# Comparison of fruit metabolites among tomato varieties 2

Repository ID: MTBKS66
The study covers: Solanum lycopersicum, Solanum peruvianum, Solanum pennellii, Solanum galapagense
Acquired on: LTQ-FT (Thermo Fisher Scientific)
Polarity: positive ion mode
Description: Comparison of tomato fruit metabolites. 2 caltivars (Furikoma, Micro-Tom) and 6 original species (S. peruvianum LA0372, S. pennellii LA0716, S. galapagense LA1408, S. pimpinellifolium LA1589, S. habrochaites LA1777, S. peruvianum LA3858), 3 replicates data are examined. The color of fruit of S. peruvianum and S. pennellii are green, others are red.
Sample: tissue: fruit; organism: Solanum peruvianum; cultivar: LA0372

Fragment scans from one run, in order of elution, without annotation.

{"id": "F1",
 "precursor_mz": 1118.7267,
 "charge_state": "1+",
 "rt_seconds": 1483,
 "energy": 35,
 "msms": [[1088.597,0.28],[1013.314,0.17],[1011.489,0.83],[943.255,1.00],[774.335,0.56],[736.064,0.13],[681.368,0.20],[662.328,0.67],[484.102,0.14]]}

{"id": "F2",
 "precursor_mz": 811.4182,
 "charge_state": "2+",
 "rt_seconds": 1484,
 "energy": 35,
 "msms": [[1222.539,0.08],[1221.664,0.04],[1166.564,0.07],[1165.483,0.22],[1164.482,0.10],[1066.443,0.07],[1065.429,0.04],[995.401,0.04],[802.099,0.05],[793.952,0.06],[793.332,0.05],[789.092,0.07],[788.351,0.16],[737.468,0.34],[736.765,1.00],[728.147,0.07],[723.482,0.04],[722.750,0.14],[681.031,0.14],[680.227,0.54],[666.927,0.05],[666.226,0.15]]}

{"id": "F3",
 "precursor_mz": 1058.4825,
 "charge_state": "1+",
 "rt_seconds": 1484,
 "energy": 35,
 "msms": [[926.399,0.12],[896.338,0.03],[602.380,0.26],[440.346,1.00],[422.349,0.12]]}

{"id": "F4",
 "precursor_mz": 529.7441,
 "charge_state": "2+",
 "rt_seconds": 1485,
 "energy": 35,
 "msms": [[989.613,0.23],[719.847,0.24],[560.046,0.55],[520.686,0.55],[512.206,0.32],[511.270,1.00],[493.522,0.52],[483.037,0.23],[480.006,0.22],[469.077,0.24],[466.152,0.29],[464.813,0.41],[450.929,0.35],[428.503,0.45],[421.437,0.23],[416.657,0.29],[398.256,0.41],[396.797,0.22],[317.136,0.22],[293.364,0.26],[263.436,0.24],[257.387,0.26]]}

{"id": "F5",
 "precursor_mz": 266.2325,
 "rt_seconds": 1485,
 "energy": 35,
 "msms": [[257.823,1.00],[250.979,0.04],[250.043,0.02],[249.011,0.23],[248.245,0.08],[239.050,0.04],[238.067,0.79],[230.074,0.02],[225.066,0.03],[223.190,0.09],[222.132,0.17],[220.973,0.03],[203.019,0.03],[202.055,0.52],[174.076,0.09],[167.100,0.08],[166.144,0.09],[138.086,0.03],[123.024,0.02]]}

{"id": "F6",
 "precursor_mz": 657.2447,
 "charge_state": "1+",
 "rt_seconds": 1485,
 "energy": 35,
 "msms": [[639.092,1.00],[621.093,0.19],[506.596,0.02],[495.433,0.02],[482.115,0.09],[481.199,0.05],[466.479,0.02],[465.864,0.02],[195.090,0.03]]}

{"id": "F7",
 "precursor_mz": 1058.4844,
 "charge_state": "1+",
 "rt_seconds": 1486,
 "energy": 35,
 "msms": [[926.371,0.15],[896.312,0.03],[602.424,0.20],[440.390,1.00],[422.326,0.12]]}

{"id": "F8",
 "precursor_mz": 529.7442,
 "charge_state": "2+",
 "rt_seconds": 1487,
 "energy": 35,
 "msms": [[914.534,0.18],[549.440,0.28],[520.711,0.30],[517.658,0.40],[514.167,0.17],[512.198,0.83],[511.190,1.00],[497.453,0.17],[494.427,0.27],[485.719,0.20],[480.035,0.22],[469.301,0.24],[450.025,0.16],[448.765,0.35],[439.230,0.26],[431.319,0.21],[425.789,0.18],[375.929,0.24],[358.296,0.15],[299.327,0.20],[253.379,0.17],[166.249,0.31]]}

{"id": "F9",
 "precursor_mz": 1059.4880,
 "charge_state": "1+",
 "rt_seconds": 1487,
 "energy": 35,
 "msms": [[927.436,0.15],[926.830,0.06],[897.527,0.03],[896.854,0.02],[765.374,0.02],[764.394,0.03],[735.079,0.02],[603.418,0.17],[602.346,0.16],[441.368,0.84],[440.292,1.00],[423.342,0.11],[422.402,0.10]]}

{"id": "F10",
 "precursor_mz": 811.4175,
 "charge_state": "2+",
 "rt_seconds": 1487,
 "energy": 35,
 "msms": [[1223.662,0.04],[1222.552,0.06],[1221.519,0.03],[1166.599,0.06],[1165.536,0.17],[1164.535,0.07],[1066.409,0.07],[1065.477,0.04],[995.470,0.03],[994.330,0.02],[801.966,0.03],[794.457,0.04],[793.589,0.09],[788.480,0.26],[737.488,0.27],[736.767,1.00],[728.071,0.06],[722.958,0.16],[680.955,0.17],[680.207,0.39],[667.061,0.04],[666.206,0.11]]}

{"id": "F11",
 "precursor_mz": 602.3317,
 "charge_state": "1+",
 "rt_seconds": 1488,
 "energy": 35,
 "msms": [[441.433,0.23],[440.303,1.00],[423.302,0.04],[422.277,0.16],[185.153,0.03],[173.204,0.03]]}

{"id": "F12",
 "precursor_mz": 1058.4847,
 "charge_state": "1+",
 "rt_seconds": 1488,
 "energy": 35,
 "msms": [[926.489,0.13],[896.312,0.03],[764.351,0.03],[602.422,0.18],[440.281,1.00],[422.297,0.13]]}
